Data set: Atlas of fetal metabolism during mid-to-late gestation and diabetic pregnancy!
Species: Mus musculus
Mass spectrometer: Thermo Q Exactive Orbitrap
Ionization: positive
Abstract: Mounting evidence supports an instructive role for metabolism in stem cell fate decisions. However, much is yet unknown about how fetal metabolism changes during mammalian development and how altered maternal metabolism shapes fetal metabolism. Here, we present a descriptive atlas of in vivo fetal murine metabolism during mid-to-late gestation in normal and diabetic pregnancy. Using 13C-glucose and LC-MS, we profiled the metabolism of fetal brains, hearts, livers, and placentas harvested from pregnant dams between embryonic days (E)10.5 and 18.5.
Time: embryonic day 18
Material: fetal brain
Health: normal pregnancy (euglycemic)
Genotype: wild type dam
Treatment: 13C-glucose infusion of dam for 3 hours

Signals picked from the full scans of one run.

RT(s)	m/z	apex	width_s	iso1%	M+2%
1382	433.3545	1.3e4	24	-	-
1382	162.0907	1.3e4	24	-	-
1382	170.1533	1.2e4	27	-	-
1382	179.1170	1.2e4	34	-	-
1382	396.9138	1.0e4	157	-	-
1382	119.0853	9.8e3	44	-	-
1382	164.1063	9.0e3	14	-	-
1382	168.1376	8.0e3	185	-	-
1386	220.1321	1.1e5	20	12	-
1386	202.1218	8.8e4	20	-	-
1386	181.1691	1.8e4	14	-	-
1386	195.1848	1.6e4	14	-	-
1386	212.1125	1.3e4	27	-	-
1386	166.1220	9.2e3	27	-	-
1386	369.3818	9.0e3	17	-	-
1386	250.1900	8.9e3	21	-	-
1386	125.1069	7.6e3	14	-	-
1389	158.0958	3.4e4	21	-	-
1389	132.0763	2.6e4	97	-	-
1389	147.0758	2.4e4	117	-	-
1389	226.1581	2.2e4	17	-	-
1389	313.3194	1.1e4	21	-	-
1389	272.0315	5.1e3	28	-	-
1392	218.2103	7.8e4	21	12	-
1392	122.0597	5.2e4	31	-	-
1392	144.0802	2.4e4	21	-	-
1392	195.1122	1.4e4	21	-	-
1392	219.1481	9.6e3	65	-	-
1392	185.1276	6.8e3	186	-	-
1392	234.0897	5.9e3	25	-	-
1396	184.1688	2.1e4	34	-	-
1396	198.0543	9.1e3	18	-	-
1396	130.0647	6.4e3	32	-	-
1400	138.0656	1.8e4	49	-	-
1400	308.0892	1.4e4	106	-	-
1400	171.0883	7.3e3	17	-	-
1400	147.0546	6.3e3	22	-	-
1400	642.5992	5.4e3	40	-	-
1400	224.0903	3.9e3	72	-	-
1403	208.9337	1.3e4	129	-	-
1403	171.1719	5.8e3	65	-	-
1407	200.9672	2.2e4	165	-	-
1407	210.9292	4.8e3	72	-	-
1407	111.1167	4.4e3	72	-	-
1414	270.3139	8.4e3	40	-	-
1414	151.0318	6.4e3	29	-	-
1418	178.9854	4.7e4	143	-	-
1418	186.9517	1.4e4	146	-	-
1418	181.9962	9.6e3	108	-	-
1418	298.3451	7.1e3	43	-	-
1418	217.0809	5.5e3	228	-	-
1418	224.9069	4.8e3	76	-	-
1418	194.1281	4.8e3	58	-	-
1418	183.0168	4.7e3	65	-	-
1418	123.1165	3.9e3	33	-	-
1418	254.1485	3.9e3	18	-	-
1421	180.9808	1.9e4	133	-	-
1421	216.9782	5.8e3	115	-	-
1421	198.0073	5.5e3	112	-	-
1425	170.9966	4.7e3	90	-	-
1429	242.2828	2.5e4	54	17	-
1429	214.9826	1.7e4	172	-	-
1429	202.9627	7.9e3	165	-	-
1429	196.9942	6.0e3	98	-	-
1429	181.0137	4.8e3	43	-	-
1429	347.1942	3.8e3	36	-	-
1432	193.0011	9.5e4	144	-	-
1432	214.2518	2.1e4	61	-	-
1432	207.0167	1.3e4	108	-	-
1432	196.0119	1.3e4	147	-	-
1432	164.9699	9.7e3	122	-	-
1432	212.0237	5.8e3	126	-	-
1432	209.0119	4.9e3	90	-	-
1432	260.1478	4.1e3	32	-	-
1432	388.3400	3.7e3	47	-	-
1432	242.2100	3.7e3	33	-	-
1436	210.0275	1.3e4	161	-	-
1436	139.9873	4.7e3	43	-	-
1436	322.0347	4.3e3	51	-	-
1439	169.0011	1.3e4	143	-	-
1439	156.9899	6.2e3	43	-	-
1439	110.0600	3.6e3	29	-	-
1439	229.1790	3.5e3	21	-	-
1443	194.9965	3.7e4	136	-	-
1443	154.9895	2.8e4	22	-	-
1443	196.0160	9.0e3	36	-	-
1443	298.2725	4.6e3	80	-	-
1443	366.0719	4.6e3	72	-	-
1443	330.2154	4.2e3	32	-	-
1443	294.1317	4.1e3	40	-	-
1447	171.1196	6.6e3	72	-	-
1447	300.9268	3.4e3	22	-	-
1450	194.0044	6.2e3	112	-	-
1450	244.2620	5.6e3	36	-	-
1450	126.0216	4.0e3	62	-	-
1450	130.0647	3.5e3	32	-	-
1457	170.0806	3.6e3	29	-	-
1465	211.0957	4.1e3	61	-	-
1468	232.1895	4.4e3	76	-	-
1468	134.0707	4.0e3	43	-	-
1476	171.1195	6.6e3	29	-	-
1476	230.1295	5.6e3	32	-	-
1479	241.1434	4.2e3	165	-	-
1479	280.1528	4.1e3	62	-	-
1479	240.1218	3.9e3	25	-	-
1483	194.1531	1.2e4	54	-	-
1483	295.9711	4.6e3	94	-	-
1486	212.1154	1.3e4	25	-	-
1486	137.0244	4.4e3	54	-	-
1486	123.1165	3.5e3	18	-	-
1490	211.1429	5.0e3	101	-	-
1490	139.0748	4.8e3	90	-	-
1490	323.1681	4.7e3	175	-	-
1490	195.1370	4.2e3	90	-	-
1490	167.0809	4.2e3	47	-	-
1490	347.1944	3.8e3	25	-	-
1493	171.0523	6.5e3	64	-	-
1493	258.2778	6.1e3	65	-	-
1493	243.1941	5.2e3	176	-	-
1493	327.1688	3.9e3	43	-	-
1497	171.1194	7.7e3	43	-	-
1497	91.0544	6.4e3	51	-	-
1497	209.1525	5.4e3	263	-	-
1497	141.0652	3.9e3	36	-	-
1501	268.1528	4.1e3	72	-	-
1504	409.2422	7.2e3	186	-	-
1504	424.3607	5.2e3	104	-	-
1504	299.1584	4.8e3	75	-	-
1504	331.1714	4.6e3	72	-	-
1504	267.1701	3.8e3	72	-	-
1508	229.1256	5.1e3	192	-	-
1508	319.1646	4.5e3	174	-	-
1508	242.1376	3.7e3	43	-	-
1511	242.2827	3.8e3	21	-	-
1511	294.1317	3.7e3	21	-	-
1515	212.0803	1.2e4	64	-	-
1515	212.0695	6.4e3	39	-	-
1515	257.0981	5.0e3	108	-	-
1515	346.0295	4.1e3	36	-	-
1519	140.0700	5.0e3	160	-	-
1519	200.1715	5.0e3	172	-	-
1519	226.1213	4.7e3	67	-	-
1519	324.1422	4.6e3	122	-	-
1522	213.0936	1.7e4	108	-	-
1522	237.1844	4.4e3	75	-	-
1522	110.0600	3.8e3	36	-	-
1526	230.2467	6.0e4	42	14	-
1526	269.2095	4.8e3	171	-	-
1529	212.1263	3.7e4	57	-	-
1529	231.0495	5.0e3	60	-	-
1529	264.2517	4.1e3	29	-	-
1533	212.1039	2.4e4	181	-	-
1533	171.1714	9.3e3	68	-	-
1533	212.0670	5.2e3	21	-	-
1533	199.1320	5.1e3	67	-	-
1533	179.1058	4.7e3	144	-	-
1533	230.1166	4.2e3	85	-	-
1536	212.0601	3.6e4	53	-	-
1536	304.2982	1.6e4	53	-	-
1536	171.1198	8.3e3	57	-	-
1536	206.0880	4.5e3	46	-	-
1536	194.1281	4.4e3	102	-	-
1540	171.1042	6.2e3	82	-	-
1540	239.1276	5.7e3	186	-	-
1540	215.1378	4.5e3	46	-	-
1540	251.1991	4.3e3	147	-	-
1540	171.1233	4.3e3	35	-	-
1540	232.1896	4.2e3	25	-	-
1540	155.0695	4.1e3	133	-	-
1543	91.0544	6.2e3	25	-	-
1543	245.2095	4.9e3	71	-	-
1547	422.1825	4.6e3	113	-	-
1547	198.1481	4.5e3	18	-	-
1547	309.1792	4.2e3	107	-	-
1551	139.0747	4.6e3	31	-	-
1551	141.0652	4.4e3	46	-	-
1554	202.2156	2.5e4	42	-	-
1554	408.3662	5.1e3	217	-	-
1554	241.1783	4.7e3	132	-	-
1561	194.1531	9.8e3	70	-	-
1565	490.9776	6.2e3	39	-	-
1565	173.1277	5.2e3	124	-	-
1565	211.0958	4.6e3	57	-	-
1565	298.2726	4.5e3	74	-	-
1565	138.0543	4.0e3	32	-	-
1568	341.2162	5.7e3	144	-	-
1572	228.2674	8.8e3	88	-	-
1572	171.1196	8.6e3	46	-	-
1572	324.1421	4.3e3	21	-	-
1575	138.0908	5.0e3	182	-	-
1575	215.1013	4.7e3	49	-	-
1575	246.1688	4.2e3	28	-	-
1582	171.1049	6.8e3	159	-	-
1582	188.0910	4.8e3	159	-	-
1582	137.0243	4.8e3	67	-	-
1582	224.1273	4.5e3	42	-	-
1589	154.9895	3.5e4	28	-	-
1589	196.0160	1.7e4	21	-	-
1589	91.0543	7.3e3	28	-	-
1589	156.9899	7.0e3	38	-	-
1589	179.1058	5.0e3	52	-	-
1589	388.3400	4.6e3	59	-	-
1593	186.2209	4.0e4	183	15	-
1593	211.0663	5.1e3	49	-	-
1593	213.1947	4.9e3	45	-	-
1593	119.0853	4.8e3	31	-	-
1593	130.0647	4.8e3	21	-	-
1593	211.0957	4.5e3	28	-	-
1593	264.2517	4.4e3	45	-	-
1593	424.1839	4.2e3	60	-	-
1593	259.1888	4.2e3	66	-	-
1593	260.1478	3.9e3	53	-	-
1596	200.2363	9.0e3	77	-	-
1596	254.1486	4.4e3	77	-	-
1596	421.1982	4.2e3	32	-	-
1600	212.0588	3.9e4	28	-	-
1600	212.1251	3.5e4	42	-	-
1600	226.1211	5.2e3	42	-	-
1600	468.3868	5.2e3	98	-	-
1600	410.1820	5.2e3	95	-	-
1600	383.2020	4.6e3	88	-	-
1600	234.0367	4.3e3	32	-	-
1603	212.0098	1.4e4	63	-	-
1603	214.2156	8.8e3	59	-	-
1603	171.1197	8.4e3	45	-	-
1603	237.1843	4.8e3	66	-	-
1603	199.1320	4.8e3	35	-	-
1603	174.1844	4.5e3	21	-	-
1603	251.1993	4.4e3	76	-	-
1603	116.1068	4.3e3	49	-	-
1607	212.1738	1.5e4	24	-	-
1607	222.1685	4.7e3	49	-	-
1610	158.1897	3.7e4	70	-	-
1610	148.0960	4.4e3	21	-	-
1610	238.1986	4.2e3	31	-	-
1613	193.1579	4.1e3	73	-	-
1617	212.1046	2.9e4	91	-	-
1617	278.0827	5.0e3	21	-	-
1617	472.2061	4.7e3	24	-	-
1617	111.1167	4.1e3	41	-	-
1617	229.1789	3.8e3	21	-	-
1620	185.1276	5.3e3	45	-	-
1620	267.1703	4.8e3	48	-	-
1624	212.0720	1.2e4	52	-	-
1627	140.0700	4.7e3	27	-	-
1627	240.1217	4.5e3	31	-	-
1634	212.1246	1.9e4	31	-	-
1634	130.0647	4.3e3	24	-	-
1641	171.1192	7.1e3	34	-	-
1641	294.1317	5.1e3	48	-	-
1641	169.0011	4.2e3	24	-	-
1645	212.1191	8.9e3	52	-	-
1645	139.0748	5.1e3	52	-	-
1645	184.9652	4.1e3	31	-	-
1655	154.9895	7.0e4	14	-	-
1658	212.1135	9.8e3	55	-	-
1658	421.1982	4.8e3	38	-	-
1658	137.0243	4.3e3	21	-	-
1665	212.1249	3.8e4	24	-	-
